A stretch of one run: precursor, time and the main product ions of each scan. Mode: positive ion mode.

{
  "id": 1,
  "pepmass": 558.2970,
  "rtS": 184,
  "data": [[143.122,15],[197.130,16],[208.063,14],[215.140,52],[216.142,16],[243.130,10],[272.106,11],[310.184,11],[348.128,11],[422.156,24],[439.180,100],[440.195,14],[531.314,15],[540.335,11]]
}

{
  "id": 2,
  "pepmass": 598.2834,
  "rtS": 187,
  "data": [[110.074,34],[116.074,9],[137.059,13],[145.029,10],[156.078,95],[157.082,8],[177.057,100],[178.062,16],[187.109,12],[213.125,12],[250.146,15],[267.169,46],[293.144,19],[294.217,10]]
}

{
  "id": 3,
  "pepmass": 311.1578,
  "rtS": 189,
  "data": [[96.050,12],[110.074,9],[118.071,21],[130.067,8],[136.042,100],[143.074,9],[144.085,9],[146.062,24],[152.111,8],[162.055,15],[183.152,8],[194.007,11],[228.053,9],[238.039,10]]
}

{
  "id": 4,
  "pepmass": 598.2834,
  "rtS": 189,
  "data": [[110.076,25],[156.079,44],[177.055,23],[186.081,10],[192.065,19],[213.121,10],[214.048,100],[214.128,9],[215.051,15],[215.138,10],[266.031,9],[267.173,20],[379.021,9],[408.201,9]]
}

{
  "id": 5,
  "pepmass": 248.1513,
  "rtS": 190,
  "data": [[84.086,6],[112.115,20],[113.075,12],[120.061,7],[131.052,12],[155.120,38],[156.123,6],[179.085,9],[182.073,9],[197.096,6],[210.068,16],[225.091,100],[226.093,15],[229.201,6]]
}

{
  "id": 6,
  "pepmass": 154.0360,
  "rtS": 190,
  "data": [[101.045,11],[105.063,7],[116.050,11],[118.070,5],[119.049,8],[128.052,100],[129.049,13],[132.998,5],[142.030,6],[143.037,6],[145.057,5],[146.062,95],[147.063,9]]
}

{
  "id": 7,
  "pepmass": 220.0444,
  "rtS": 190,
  "data": [[116.053,6],[120.084,6],[128.054,17],[131.087,6],[134.943,5],[144.048,10],[146.062,100],[147.064,9],[162.058,22],[177.070,6],[178.130,5],[184.006,11],[202.017,8],[210.042,5]]
}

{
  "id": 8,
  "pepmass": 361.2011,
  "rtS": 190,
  "data": [[120.085,100],[130.069,16],[146.061,39],[158.096,40],[159.092,15],[173.094,14],[175.120,43],[177.105,17],[192.065,23],[221.131,75],[222.134,16],[232.143,17],[266.027,15],[328.186,14]]
}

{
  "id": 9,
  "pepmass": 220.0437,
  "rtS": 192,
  "data": [[84.087,5],[118.069,5],[128.051,29],[129.057,7],[132.046,4],[146.063,100],[147.067,7],[178.124,4],[186.018,4],[188.971,4],[202.017,10],[204.034,7],[210.048,5],[212.005,4]]
}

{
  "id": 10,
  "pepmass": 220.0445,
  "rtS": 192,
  "data": [[91.057,3],[118.071,3],[128.052,18],[129.057,7],[130.068,4],[132.046,6],[146.062,100],[147.068,9],[174.059,3],[184.008,11],[201.998,5],[202.019,13],[204.032,6],[210.045,3]]
}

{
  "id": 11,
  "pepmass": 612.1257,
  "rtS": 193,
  "data": [[146.062,7],[192.065,3],[230.011,12],[240.052,3],[248.022,19],[266.033,100],[267.036,11],[268.038,2],[284.043,18],[421.068,86],[422.072,22],[423.071,4],[439.079,27],[440.081,6]]
}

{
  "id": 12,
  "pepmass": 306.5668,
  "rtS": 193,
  "data": [[128.055,5],[146.062,100],[147.065,11],[174.057,8],[186.024,5],[220.028,7],[222.043,7],[230.012,8],[238.038,24],[240.055,20],[248.022,11],[266.033,54],[267.036,6],[284.043,8]]
}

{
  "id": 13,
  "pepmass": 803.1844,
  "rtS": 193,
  "data": [[192.065,1],[213.126,1],[266.032,4],[421.068,100],[422.071,22],[423.076,3],[439.079,33],[440.081,8],[441.084,2]]
}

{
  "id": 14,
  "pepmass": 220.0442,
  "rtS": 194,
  "data": [[107.078,4],[128.052,55],[129.058,5],[130.067,5],[132.046,18],[146.062,100],[147.066,19],[160.090,5],[184.010,9],[186.020,10],[202.020,16],[204.030,9],[210.040,7],[216.983,5]]
}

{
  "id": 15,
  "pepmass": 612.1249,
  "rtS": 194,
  "data": [[146.062,11],[174.054,5],[192.065,4],[197.129,7],[213.125,5],[230.013,9],[248.022,14],[249.021,5],[266.032,100],[267.035,10],[284.045,17],[421.067,53],[422.075,13],[439.076,18]]
}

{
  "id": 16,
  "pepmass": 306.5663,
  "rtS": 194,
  "data": [[128.050,10],[132.048,8],[146.062,100],[147.063,12],[174.056,15],[186.024,7],[192.066,10],[220.027,9],[222.042,11],[238.041,22],[240.053,51],[248.020,10],[266.034,45],[284.044,12]]
}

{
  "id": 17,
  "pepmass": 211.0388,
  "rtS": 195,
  "data": [[108.999,5],[118.069,6],[128.053,44],[129.054,12],[132.048,7],[135.063,7],[146.062,100],[147.067,9],[163.058,8],[176.982,7],[184.007,15],[194.993,10],[202.019,20],[205.057,5]]
}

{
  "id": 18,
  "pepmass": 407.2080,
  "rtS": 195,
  "data": [[84.051,15],[110.074,14],[120.084,37],[129.104,29],[130.090,40],[136.079,63],[147.114,52],[214.048,100],[246.123,29],[247.108,57],[274.116,20],[294.178,50],[295.184,17],[403.157,19]]
}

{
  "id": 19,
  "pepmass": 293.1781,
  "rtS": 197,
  "data": [[107.051,61],[110.071,30],[114.105,71],[131.131,67],[146.062,23],[157.110,33],[161.062,38],[163.078,33],[219.067,56],[223.076,33],[255.100,100],[256.101,43],[276.161,29],[290.145,26]]
}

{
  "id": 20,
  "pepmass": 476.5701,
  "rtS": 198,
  "data": [[86.101,14],[110.076,28],[120.085,100],[157.135,97],[175.119,30],[185.129,44],[219.149,84],[220.152,18],[247.145,35],[248.145,13],[251.128,31],[325.103,12],[351.088,28],[417.215,32]]
}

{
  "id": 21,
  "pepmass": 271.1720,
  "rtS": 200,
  "data": [[107.053,100],[112.116,76],[133.103,19],[135.046,24],[150.070,84],[151.080,16],[155.121,86],[163.078,16],[165.094,24],[191.071,91],[195.057,18],[206.119,19],[212.180,13],[269.107,21]]
}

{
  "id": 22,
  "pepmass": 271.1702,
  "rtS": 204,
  "data": [[84.086,44],[107.054,100],[112.115,37],[113.076,21],[121.065,17],[135.046,38],[135.081,20],[148.053,17],[150.068,42],[151.075,18],[155.119,57],[163.076,20],[165.094,19],[191.069,37]]
}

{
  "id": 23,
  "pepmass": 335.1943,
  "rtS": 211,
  "data": [[117.062,9],[118.071,18],[119.077,39],[120.081,13],[130.068,9],[136.070,8],[143.073,18],[158.099,49],[159.103,12],[176.110,100],[177.111,17],[203.154,10],[204.070,9],[314.155,9]]
}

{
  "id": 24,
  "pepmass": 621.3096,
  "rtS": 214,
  "data": [[116.073,24],[120.084,22],[263.139,100],[264.144,32],[265.154,58],[279.137,35],[293.147,46],[295.162,100],[313.172,54],[323.161,61],[331.188,32],[477.986,26],[540.008,68],[558.015,20]]
}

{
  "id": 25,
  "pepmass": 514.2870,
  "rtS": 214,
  "data": [[136.078,69],[142.092,14],[146.084,36],[147.115,12],[177.060,15],[206.119,100],[220.138,16],[223.111,22],[229.153,13],[259.164,34],[275.148,13],[277.190,58],[278.137,24],[294.213,26]]
}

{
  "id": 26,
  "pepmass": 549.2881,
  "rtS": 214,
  "data": [[110.076,13],[116.078,10],[120.086,25],[206.047,9],[206.119,11],[207.112,16],[213.123,10],[223.145,100],[224.148,11],[237.124,11],[251.142,25],[259.166,17],[263.136,22],[288.169,10]]
}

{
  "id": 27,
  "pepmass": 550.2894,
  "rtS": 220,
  "data": [[120.083,13],[136.083,13],[149.058,14],[206.118,100],[207.118,15],[213.123,14],[220.132,34],[223.144,42],[241.156,16],[263.142,14],[277.188,19],[425.245,40],[426.243,20],[550.283,15]]
}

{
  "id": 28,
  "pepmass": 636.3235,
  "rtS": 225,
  "data": [[263.138,100],[279.132,15],[293.149,20],[295.162,19],[323.158,54],[331.186,18],[341.170,26],[359.181,25],[377.191,21],[440.215,26],[470.227,38],[555.278,33],[585.290,41],[621.312,35]]
}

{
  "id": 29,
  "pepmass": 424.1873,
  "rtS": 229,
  "data": [[119.088,2],[120.086,4],[121.066,2],[124.080,15],[136.115,1],[138.095,2],[179.088,1],[180.103,100],[181.107,11],[213.106,2],[216.094,2],[254.073,2],[303.168,3],[359.133,2]]
}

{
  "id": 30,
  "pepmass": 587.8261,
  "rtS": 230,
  "data": [[147.115,10],[180.102,12],[181.098,9],[187.145,100],[188.147,12],[215.140,26],[260.200,7],[263.139,9],[407.209,6],[451.234,8],[469.244,6],[470.249,9],[584.306,7],[585.311,11]]
}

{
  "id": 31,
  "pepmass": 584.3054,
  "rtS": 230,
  "data": [[116.073,23],[163.089,28],[181.097,100],[187.147,71],[232.145,49],[259.109,25],[260.138,48],[276.172,56],[294.182,49],[304.161,26],[322.172,23],[395.249,24],[407.207,26],[451.234,40]]
}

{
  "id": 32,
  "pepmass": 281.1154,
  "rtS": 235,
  "data": [[93.075,16],[103.058,34],[107.054,34],[115.056,13],[119.078,9],[120.084,100],[121.089,16],[138.984,10],[161.061,22],[162.061,10],[165.075,9],[180.104,11],[191.087,14],[219.079,10]]
}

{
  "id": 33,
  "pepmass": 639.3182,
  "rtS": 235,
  "data": [[116.074,41],[120.085,24],[212.102,35],[215.143,24],[236.117,32],[253.153,32],[263.137,100],[265.150,24],[279.133,25],[295.157,33],[313.171,31],[329.152,76],[331.186,26],[357.148,53]]
}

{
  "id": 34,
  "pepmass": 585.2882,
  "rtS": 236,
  "data": [[116.073,4],[120.084,6],[122.063,7],[126.058,4],[138.057,12],[166.051,100],[167.055,9],[251.141,5],[277.153,4],[295.165,19],[296.166,3],[541.263,5],[542.267,3],[585.289,19]]
}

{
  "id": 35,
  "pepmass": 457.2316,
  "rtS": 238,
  "data": [[107.052,14],[110.074,14],[116.076,18],[126.093,21],[130.072,10],[144.102,16],[157.100,12],[206.118,100],[207.118,14],[245.081,11],[292.151,16],[293.157,10],[309.179,16],[455.197,10]]
}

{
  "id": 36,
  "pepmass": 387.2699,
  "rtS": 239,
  "data": [[107.086,7],[134.099,24],[178.119,29],[180.101,8],[205.131,100],[206.134,6],[209.106,34],[210.111,8],[211.123,6],[227.116,13],[228.116,6],[322.189,7],[368.192,15],[369.196,8]]
}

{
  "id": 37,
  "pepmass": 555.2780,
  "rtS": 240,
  "data": [[116.071,11],[120.087,8],[125.088,7],[130.060,9],[136.041,100],[148.007,7],[180.100,12],[221.076,7],[221.126,8],[263.134,11],[265.148,24],[266.159,7],[553.267,7],[555.282,9]]
}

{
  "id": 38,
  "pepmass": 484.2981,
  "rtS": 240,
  "data": [[110.074,73],[156.077,42],[173.135,10],[177.064,22],[180.106,17],[187.110,10],[195.114,13],[270.110,11],[303.174,11],[359.169,11],[438.294,20],[439.292,14],[466.288,10],[484.296,100]]
}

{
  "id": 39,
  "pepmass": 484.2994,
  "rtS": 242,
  "data": [[95.066,10],[110.075,35],[112.090,9],[156.080,33],[180.104,11],[187.146,8],[197.122,9],[233.091,11],[438.293,31],[439.299,9],[464.315,21],[465.321,13],[482.236,9],[484.298,100]]
}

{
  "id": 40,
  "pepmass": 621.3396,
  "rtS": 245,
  "data": [[116.072,31],[120.082,45],[216.091,31],[218.103,63],[234.113,39],[252.124,34],[263.137,76],[311.172,96],[313.175,76],[329.177,52],[331.184,41],[339.166,69],[347.190,33],[540.003,100]]
}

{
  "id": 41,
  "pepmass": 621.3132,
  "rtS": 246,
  "data": [[116.075,29],[120.085,32],[218.102,37],[234.112,36],[252.119,28],[263.136,43],[311.173,44],[313.175,44],[329.174,35],[339.170,35],[475.997,29],[477.991,34],[540.003,100],[558.011,35]]
}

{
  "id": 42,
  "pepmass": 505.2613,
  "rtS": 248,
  "data": [[86.103,10],[100.079,4],[112.116,9],[116.073,18],[120.084,25],[127.087,5],[144.082,5],[169.136,20],[197.131,10],[198.132,5],[213.160,100],[214.163,19],[241.155,27],[263.141,16]]
}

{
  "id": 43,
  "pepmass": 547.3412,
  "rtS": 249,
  "data": [[110.076,13],[120.083,10],[156.079,50],[160.114,10],[178.088,53],[178.124,100],[179.128,12],[180.101,10],[291.168,30],[291.206,25],[319.166,12],[319.196,9],[545.291,8],[547.348,17]]
}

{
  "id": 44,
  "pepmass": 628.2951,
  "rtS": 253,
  "data": [[116.072,2],[136.078,2],[161.099,2],[180.106,2],[199.089,2],[206.119,3],[253.139,2],[256.186,3],[263.066,2],[371.207,2],[396.150,2],[466.193,2],[626.368,3],[628.295,100]]
}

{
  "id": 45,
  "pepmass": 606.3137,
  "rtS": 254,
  "data": [[206.118,100],[207.118,7],[236.128,10],[263.138,8],[277.190,45],[278.194,10],[293.187,8],[299.140,7],[327.134,8],[440.251,39],[441.243,23],[442.262,8],[458.265,33],[459.266,13]]
}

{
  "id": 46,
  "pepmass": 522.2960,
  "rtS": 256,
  "data": [[116.075,22],[120.087,26],[166.089,24],[180.102,27],[229.158,18],[233.165,32],[257.152,24],[261.159,27],[263.139,100],[264.140,13],[283.140,12],[337.147,16],[519.292,12],[522.302,11]]
}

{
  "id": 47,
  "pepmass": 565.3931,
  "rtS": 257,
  "data": [[116.077,6],[156.081,7],[158.098,7],[175.120,13],[192.101,7],[212.162,8],[229.066,6],[293.145,10],[300.170,7],[343.154,7],[359.181,8],[563.310,15],[563.352,14],[565.391,100]]
}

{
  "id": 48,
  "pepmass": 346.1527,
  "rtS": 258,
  "data": [[97.069,7],[117.072,8],[130.070,11],[156.084,6],[169.078,100],[170.081,20],[215.081,47],[216.087,8],[225.041,7],[257.111,6],[269.107,12],[282.123,9],[283.120,7],[284.127,9]]
}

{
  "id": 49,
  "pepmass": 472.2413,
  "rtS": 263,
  "data": [[144.107,8],[168.065,11],[180.103,100],[181.108,7],[229.075,9],[247.060,8],[247.088,11],[251.097,9],[253.141,9],[261.095,9],[288.115,7],[334.208,7],[351.191,17],[369.200,16]]
}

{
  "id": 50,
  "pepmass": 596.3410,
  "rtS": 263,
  "data": [[227.117,100],[228.118,25],[322.189,75],[323.198,17],[340.199,40],[341.201,15],[350.184,51],[368.194,26],[435.271,11],[463.266,27],[464.270,16],[481.281,12],[554.251,14],[594.336,12]]
}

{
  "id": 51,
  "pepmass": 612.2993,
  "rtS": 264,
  "data": [[86.101,4],[116.077,5],[120.080,4],[148.073,2],[180.105,10],[187.146,3],[210.076,14],[229.153,4],[263.139,5],[315.171,3],[323.156,9],[467.238,3],[610.289,3],[612.300,100]]
}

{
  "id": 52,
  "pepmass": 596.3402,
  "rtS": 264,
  "data": [[180.099,18],[227.119,94],[322.190,45],[340.200,16],[345.180,100],[346.186,31],[350.184,29],[463.274,20],[468.245,86],[469.252,52],[470.262,46],[471.259,26],[593.334,47],[594.337,52]]
}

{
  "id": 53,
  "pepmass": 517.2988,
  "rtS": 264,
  "data": [[116.072,14],[120.086,24],[126.025,9],[126.132,16],[161.061,8],[169.134,13],[180.103,8],[183.151,10],[211.144,16],[227.176,100],[228.179,15],[255.170,33],[263.142,15],[356.264,11]]
}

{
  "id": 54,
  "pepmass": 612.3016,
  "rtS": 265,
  "data": [[86.100,2],[116.076,6],[120.085,5],[180.100,5],[210.077,9],[243.145,2],[274.047,2],[323.161,10],[351.150,3],[365.150,5],[490.233,3],[491.237,4],[610.290,3],[612.302,100]]
}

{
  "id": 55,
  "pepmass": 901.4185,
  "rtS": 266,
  "data": [[179.068,76],[261.118,55],[267.170,73],[305.171,59],[325.114,99],[351.087,86],[376.210,54],[441.194,70],[591.271,100],[592.273,60],[593.332,96],[617.262,52],[883.419,59],[899.349,53]]
}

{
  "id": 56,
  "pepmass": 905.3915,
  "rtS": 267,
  "data": [[98.065,1],[116.073,1],[177.056,1],[374.243,1],[441.200,1],[461.181,1],[461.685,1],[511.283,1],[591.310,1],[593.336,2],[594.334,1],[693.303,1],[903.384,1],[905.394,100]]
}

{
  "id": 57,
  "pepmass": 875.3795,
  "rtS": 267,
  "data": [[177.061,3],[227.170,4],[229.153,5],[261.157,5],[344.175,4],[374.241,6],[447.271,5],[448.267,7],[469.151,3],[469.253,4],[470.257,3],[593.333,8],[873.378,5],[875.382,100]]
}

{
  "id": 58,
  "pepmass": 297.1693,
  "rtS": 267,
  "data": [[110.064,26],[124.079,54],[125.088,31],[126.094,16],[136.077,18],[164.071,27],[180.103,29],[211.124,32],[212.129,17],[225.138,17],[270.134,17],[271.142,32],[283.141,23],[285.157,100]]
}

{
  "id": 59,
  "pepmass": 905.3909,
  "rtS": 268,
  "data": [[230.161,1],[267.168,1],[293.153,1],[353.097,1],[482.224,3],[483.145,1],[511.283,1],[574.233,1],[591.275,1],[591.315,1],[593.336,2],[594.335,2],[903.378,6],[905.394,100]]
}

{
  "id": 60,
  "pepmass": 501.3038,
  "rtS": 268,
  "data": [[98.100,18],[116.074,12],[130.058,4],[132.084,14],[133.090,5],[134.098,16],[217.169,60],[218.172,10],[245.164,100],[246.167,19],[273.159,31],[274.163,5],[369.060,7],[498.320,4]]
}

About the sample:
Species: Mus musculus
Acquired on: maXis 4G
Run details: time: time point 1; extract: methanol-water (7:3); treatment: phenylalanocholic, leucocholic and tyrosocholic acid gavage; material: feces
Title: Bile acids gavage experiment
